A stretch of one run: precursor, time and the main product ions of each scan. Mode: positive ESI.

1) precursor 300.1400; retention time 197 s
strong (>30%): 300.140 283.130 268.157 282.163
medium (5-30%): 145.066 86.094 143.125 254.110 272.279 269.159 265.163
weak (<5%): 255.222 212.140 256.203

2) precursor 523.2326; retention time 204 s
strong (>30%): 95.085 423.188 102.091 109.101 479.239 181.058 327.059 467.164 465.179 123.042 433.155 123.117 365.158 393.167

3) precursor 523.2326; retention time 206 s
strong (>30%): 465.179 505.195 449.171 479.330
medium (5-30%): 463.329 423.322 467.255 327.063 485.383 506.233 425.034 464.538 461.298 405.246

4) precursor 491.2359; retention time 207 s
strong (>30%): 435.217 473.294 445.250 353.341 449.275 433.252 379.095
medium (5-30%): 463.275 474.225 431.373 392.989 406.273 371.221 446.298

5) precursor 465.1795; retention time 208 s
strong (>30%): 433.164 387.201 409.155
weak (<5%): 331.277 377.125 447.297

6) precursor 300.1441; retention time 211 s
strong (>30%): 283.239 282.225
medium (5-30%): 240.092 264.196 268.241 237.107 265.262 160.141 257.191 242.150
weak (<5%): 281.239 269.105 238.279 168.125

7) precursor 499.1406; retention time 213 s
strong (>30%): 443.078 245.094 387.016
medium (5-30%): 189.031 198.992 499.141

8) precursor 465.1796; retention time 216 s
strong (>30%): 433.110 387.144 409.066
weak (<5%): 331.071 377.134 447.214

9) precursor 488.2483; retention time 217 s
strong (>30%): 274.082 216.112 471.337
medium (5-30%): 482.140 298.185 123.142 470.332 356.169 440.060
weak (<5%): 234.125 453.333 300.124 159.151 176.125

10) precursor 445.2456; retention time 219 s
strong (>30%): 428.300 427.338 429.141
medium (5-30%): 445.248 385.075 387.323 409.203 313.282 357.225 436.773 413.302 388.934 295.290 401.202

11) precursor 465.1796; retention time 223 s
strong (>30%): 433.096 387.178 409.025
weak (<5%): 331.114 377.044

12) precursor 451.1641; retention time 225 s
strong (>30%): 395.065 387.179 433.144
weak (<5%): 331.133

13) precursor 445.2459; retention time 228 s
strong (>30%): 428.325 427.179
medium (5-30%): 429.179 385.088 409.365
weak (<5%): 387.265 401.105 313.173 239.770 436.842 363.097 357.114 369.276 287.055

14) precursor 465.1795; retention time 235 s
strong (>30%): 433.130 387.144 409.045
weak (<5%): 331.118 377.113

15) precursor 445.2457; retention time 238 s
strong (>30%): 427.256 428.261 429.116
medium (5-30%): 385.159 387.181 409.231 315.243 436.697 399.296 400.242 357.078 221.002 313.184 301.199

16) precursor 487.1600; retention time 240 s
strong (>30%): 244.197 469.300 439.897
medium (5-30%): 482.007 431.145 429.222 455.198 470.356 451.243 468.347 427.141 366.994 426.267 399.344

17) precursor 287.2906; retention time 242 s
strong (>30%): 147.093
medium (5-30%): 128.090 104.101
weak (<5%): 269.149

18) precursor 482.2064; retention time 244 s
strong (>30%): 465.216
medium (5-30%): 464.392 440.176
weak (<5%): 425.135 426.163 423.171 463.511 424.202 421.271 473.540 446.318

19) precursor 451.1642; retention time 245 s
strong (>30%): 395.082 387.176 433.113
medium (5-30%): 394.410
weak (<5%): 331.116 434.227 395.719 377.019

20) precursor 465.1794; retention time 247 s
strong (>30%): 433.159 387.203 409.075
weak (<5%): 331.138 377.173

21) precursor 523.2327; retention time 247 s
strong (>30%): 465.143
medium (5-30%): 505.166 506.233
weak (<5%): 463.073 451.188 405.250

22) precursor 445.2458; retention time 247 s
strong (>30%): 428.327 427.344
medium (5-30%): 429.295 387.247
weak (<5%): 426.691 408.789 385.253 401.098 389.073 329.054 443.001 375.393 347.407 316.221

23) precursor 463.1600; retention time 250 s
strong (>30%): 407.102 463.165
medium (5-30%): 351.039 275.008

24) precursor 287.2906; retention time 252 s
strong (>30%): 147.072
medium (5-30%): 128.124 269.181 104.095
weak (<5%): 177.111 251.098 227.170 270.161 148.103

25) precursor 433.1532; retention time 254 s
strong (>30%): 377.064
medium (5-30%): 321.008
weak (<5%): 347.071 388.213 415.304 387.187 377.712 147.007 397.300 396.329 414.348

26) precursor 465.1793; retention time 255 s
strong (>30%): 433.157 387.212 409.104
weak (<5%): 331.163 433.782 377.077

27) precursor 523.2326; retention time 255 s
strong (>30%): 465.252
medium (5-30%): 464.430 505.397 463.215
weak (<5%): 423.364 123.166 506.467 448.526 466.234

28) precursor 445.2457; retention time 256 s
strong (>30%): 428.345 427.361 429.177 433.984
medium (5-30%): 313.204 401.188 387.158 385.158 355.102 281.215 315.219 203.034 402.356 348.407

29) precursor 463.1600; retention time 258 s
strong (>30%): 407.102
medium (5-30%): 463.165 351.039 275.008

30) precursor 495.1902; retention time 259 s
strong (>30%): 439.089
medium (5-30%): 369.171

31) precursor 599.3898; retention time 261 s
strong (>30%): 599.391 216.123 102.091
medium (5-30%): 298.201 385.270 184.170 302.196 499.302 123.117 416.228
weak (<5%): 202.107 467.348 166.159 242.139

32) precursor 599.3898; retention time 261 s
strong (>30%): 298.173 216.094 385.282 467.357 499.331 184.171 416.239
medium (5-30%): 302.200 166.200
weak (<5%): 159.073 424.255 581.327 202.095 538.422

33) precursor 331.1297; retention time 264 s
strong (>30%): 275.059 175.020 231.055
medium (5-30%): 83.075 227.016 180.984 313.189
weak (<5%): 101.035 303.311

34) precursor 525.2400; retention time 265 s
strong (>30%): 466.195 516.221 465.234 467.202
medium (5-30%): 469.098 507.334 483.215 516.898 463.322 453.201
weak (<5%): 481.283 353.203 437.289 339.217

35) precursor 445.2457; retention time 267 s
strong (>30%): 429.224 427.379 428.395
medium (5-30%): 223.203 443.204 333.153 389.240 295.258 409.367 436.798 361.448 255.150 347.275 155.112

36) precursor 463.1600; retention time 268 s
strong (>30%): 407.101
medium (5-30%): 463.164 351.039 275.008

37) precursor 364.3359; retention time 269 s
strong (>30%): 206.111 304.315 164.123 224.144 205.105
medium (5-30%): 207.117 303.309 163.117 192.118 192.096 134.090
weak (<5%): 191.112 346.327 345.321

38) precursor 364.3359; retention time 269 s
strong (>30%): 224.158 332.282 331.377
medium (5-30%): 304.309 346.319 345.319 303.302 206.137 223.243 205.128 225.114 330.391
weak (<5%): 344.367 332.904

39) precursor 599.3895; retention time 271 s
strong (>30%): 599.390 184.170 298.201 216.123
medium (5-30%): 385.270 499.301 302.196 123.117
weak (<5%): 166.159 285.181 459.270 467.348 245.150 242.139

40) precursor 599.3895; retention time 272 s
strong (>30%): 298.138 184.137 499.246 216.075
medium (5-30%): 385.246 467.318 302.243 459.319
weak (<5%): 166.178 500.302 159.100 299.199

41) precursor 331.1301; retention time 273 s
strong (>30%): 275.027 175.013 231.033
medium (5-30%): 83.056 227.011 181.005
weak (<5%): 313.160 101.045 301.181

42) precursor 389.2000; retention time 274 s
strong (>30%): 333.136
medium (5-30%): 332.134 389.199 277.073 175.015 176.019 177.020 233.084
weak (<5%): 276.071 232.082 331.126 231.077

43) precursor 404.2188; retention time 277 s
strong (>30%): 387.134 386.367
medium (5-30%): 349.056 369.233 346.804 311.951 330.224 167.013 358.979 362.260 372.152 322.210 389.072 212.107

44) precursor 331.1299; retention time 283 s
strong (>30%): 275.048 174.970 231.034
medium (5-30%): 313.167 83.080 227.074 181.106

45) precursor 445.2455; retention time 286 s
strong (>30%): 429.207 427.367 389.161 385.191 333.143 428.471 221.033 387.172 313.020
medium (5-30%): 409.304 426.404 197.025 289.267 139.079

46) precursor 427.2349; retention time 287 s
strong (>30%): 409.111 315.263 410.336 185.158 269.173 297.260 367.147
medium (5-30%): 295.198 267.156 369.252 353.188 287.212 203.132 391.041

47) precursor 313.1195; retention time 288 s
strong (>30%): 257.044 83.078
medium (5-30%): 174.981 295.202 227.023
weak (<5%): 239.092 231.140 267.205 283.188 271.135 257.721

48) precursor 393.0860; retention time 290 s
strong (>30%): 337.024 393.086
medium (5-30%): 163.016
weak (<5%): 239.047 151.016 175.016

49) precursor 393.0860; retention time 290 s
strong (>30%): 337.021
medium (5-30%): 182.066
weak (<5%): 375.227

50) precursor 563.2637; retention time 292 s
strong (>30%): 546.118
medium (5-30%): 521.123 488.160 333.146
weak (<5%): 451.163 563.259 369.187 113.096 189.056 395.103 95.084 123.080 150.142 433.150

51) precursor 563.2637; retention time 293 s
strong (>30%): 546.152 507.192 545.396 505.260
medium (5-30%): 451.136 333.066 503.362 544.680 527.147 531.283 433.051 506.537 465.282 443.401

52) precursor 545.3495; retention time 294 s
strong (>30%): 527.215 528.257 489.154 485.158 487.214 488.260
medium (5-30%): 357.151 457.207 509.239 478.659 415.228 341.097 469.354 510.227

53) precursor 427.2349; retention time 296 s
strong (>30%): 315.267 409.241 269.250 410.287 185.192 367.196
medium (5-30%): 297.185 334.307 287.282 295.126 369.212 339.230 386.074 309.243

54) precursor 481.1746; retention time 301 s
strong (>30%): 425.113 195.042 481.174
medium (5-30%): 369.182 369.050 313.120 165.031 181.026
weak (<5%): 245.094 283.109

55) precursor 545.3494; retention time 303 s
strong (>30%): 489.149 527.302
medium (5-30%): 515.788 487.179 478.495 528.366 341.261 523.231 501.567 513.484 339.192 444.853 473.257 355.153

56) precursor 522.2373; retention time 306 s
strong (>30%): 449.101 505.082
medium (5-30%): 466.089 504.031
weak (<5%): 422.074 507.359 505.749 464.423

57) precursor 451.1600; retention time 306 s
strong (>30%): 331.131 395.102 387.193 433.154 451.163 377.092
medium (5-30%): 165.031 339.040 260.993 369.183 231.078 321.029 175.015
weak (<5%): 394.090

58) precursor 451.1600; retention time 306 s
strong (>30%): 395.113 387.195 433.148
medium (5-30%): 394.206
weak (<5%): 393.148 331.141

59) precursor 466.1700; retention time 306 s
strong (>30%): 184.073 104.107
medium (5-30%): 448.282 393.086
weak (<5%): 283.227 258.110

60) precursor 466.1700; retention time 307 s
strong (>30%): 448.361 449.182
medium (5-30%): 184.044 104.124

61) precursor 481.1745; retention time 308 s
strong (>30%): 425.113 195.042 481.175
medium (5-30%): 369.183 313.120 369.050 165.031 181.026
weak (<5%): 283.110 245.094

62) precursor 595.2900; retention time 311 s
strong (>30%): 481.175
medium (5-30%): 539.228 425.112
weak (<5%): 595.289

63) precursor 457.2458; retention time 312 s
strong (>30%): 156.120 250.982 439.278
medium (5-30%): 397.282 399.225 440.346 212.974 390.136 369.294 325.235 401.224 421.244 157.167 438.161

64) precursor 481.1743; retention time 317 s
strong (>30%): 425.113 195.042 481.175
medium (5-30%): 369.050 369.182 313.120 181.026 245.094 165.031
weak (<5%): 189.031 283.109

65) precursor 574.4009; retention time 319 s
strong (>30%): 557.383 556.301 507.459
medium (5-30%): 184.022 488.374 539.410 516.486 497.429 517.559 514.191 501.865 474.685 532.133 177.136

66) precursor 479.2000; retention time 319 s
strong (>30%): 369.182
medium (5-30%): 181.026 447.170 479.194
weak (<5%): 423.133 179.047 193.062 245.094 391.107 149.036

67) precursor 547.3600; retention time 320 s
strong (>30%): 487.179 529.350 530.325
medium (5-30%): 499.174 488.235 457.336 425.370 538.028 421.222 458.333 541.141 417.367 491.250 473.182

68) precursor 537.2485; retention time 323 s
strong (>30%): 369.183
medium (5-30%): 447.170 181.026 477.175 479.195
weak (<5%): 261.836 263.217 370.349 345.053 342.095 320.214

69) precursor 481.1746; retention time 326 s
strong (>30%): 425.112 195.042
medium (5-30%): 481.174 369.050 369.182 313.120 165.031 181.026
weak (<5%): 283.109 245.093 371.188

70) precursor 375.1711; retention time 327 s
strong (>30%): 319.109 375.172 263.047

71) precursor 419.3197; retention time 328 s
strong (>30%): 192.096 191.090 209.122 163.117
medium (5-30%): 162.111 373.315 190.083
weak (<5%): 133.084 372.309 134.090 208.116 149.079 191.112 150.085

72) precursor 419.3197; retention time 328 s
strong (>30%): 209.128
medium (5-30%): 401.314 400.315 191.136 192.107 208.171 373.298 372.316 163.141
weak (<5%): 162.141 190.115

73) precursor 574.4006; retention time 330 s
strong (>30%): 557.409 574.401 556.360
medium (5-30%): 539.528 471.212 516.330 487.249 513.581 511.349 514.493 566.422 555.499 565.521 497.386

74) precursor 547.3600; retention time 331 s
strong (>30%): 487.289 529.383 530.439
medium (5-30%): 538.569 488.450 465.493 489.367 498.744 446.913 459.461 503.445 528.518 485.352 515.278

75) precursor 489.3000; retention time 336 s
strong (>30%): 377.178 376.175
medium (5-30%): 433.241 320.112 375.169 321.114 319.106
weak (<5%): 432.236 210.889 107.877 95.052 157.824

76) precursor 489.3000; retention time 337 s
strong (>30%): 433.196 432.222
medium (5-30%): 377.125 376.156 431.306

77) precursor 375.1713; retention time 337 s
strong (>30%): 319.109 375.172 263.047

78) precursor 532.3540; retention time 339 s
strong (>30%): 375.172 431.235
medium (5-30%): 487.297
weak (<5%): 319.110

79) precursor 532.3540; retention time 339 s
strong (>30%): 487.258
medium (5-30%): 431.229
weak (<5%): 487.975

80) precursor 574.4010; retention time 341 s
strong (>30%): 557.302 524.649 556.321 425.324 488.413
medium (5-30%): 539.382 487.244 514.355 431.390 432.225 433.805 565.527 320.924 410.669

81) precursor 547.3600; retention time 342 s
strong (>30%): 538.257 487.287 538.955 529.385
medium (5-30%): 530.476 488.428 432.338 475.796
weak (<5%): 459.278 528.669 485.457 465.473 431.342 512.407

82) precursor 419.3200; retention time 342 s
strong (>30%): 192.095 191.090 209.122 163.117
medium (5-30%): 162.111 373.315 190.083
weak (<5%): 133.084 372.309 134.090 191.112 208.116 150.085 149.079

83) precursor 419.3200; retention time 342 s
strong (>30%): 209.137
medium (5-30%): 401.327 400.397 191.176 192.152 373.340 208.181 372.365 163.209
weak (<5%): 162.207 190.203

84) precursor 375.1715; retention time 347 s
strong (>30%): 319.109 375.172 263.047

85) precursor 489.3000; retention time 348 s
strong (>30%): 377.178 376.175
medium (5-30%): 375.154 321.117 320.112 433.239 400.149 387.428 283.303 427.030 94.102 423.955 203.849 211.022

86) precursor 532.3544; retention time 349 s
strong (>30%): 487.254
medium (5-30%): 431.252 515.348

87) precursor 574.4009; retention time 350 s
strong (>30%): 556.385 557.322 487.376 502.661 488.508 529.352 555.341 497.272
medium (5-30%): 490.278 507.179 439.253 498.392 539.268 516.296

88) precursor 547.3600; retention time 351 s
strong (>30%): 538.244 487.228
medium (5-30%): 538.881 529.503 530.396 488.269 475.369
weak (<5%): 408.282 512.396 459.264 531.423 489.173

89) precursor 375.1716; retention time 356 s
strong (>30%): 319.109 375.172 263.047

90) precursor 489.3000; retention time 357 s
strong (>30%): 433.246 432.317 472.325 471.341
medium (5-30%): 377.174 376.203 431.414
weak (<5%): 433.867

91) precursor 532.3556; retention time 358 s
strong (>30%): 487.273 515.366
medium (5-30%): 431.235
weak (<5%): 487.947

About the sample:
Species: Homo sapiens
Mass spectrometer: LTQ Velos ETD
Method: lipidomics LC-MS/MS positive mode
Material: cerebrospinal fluid
Clinical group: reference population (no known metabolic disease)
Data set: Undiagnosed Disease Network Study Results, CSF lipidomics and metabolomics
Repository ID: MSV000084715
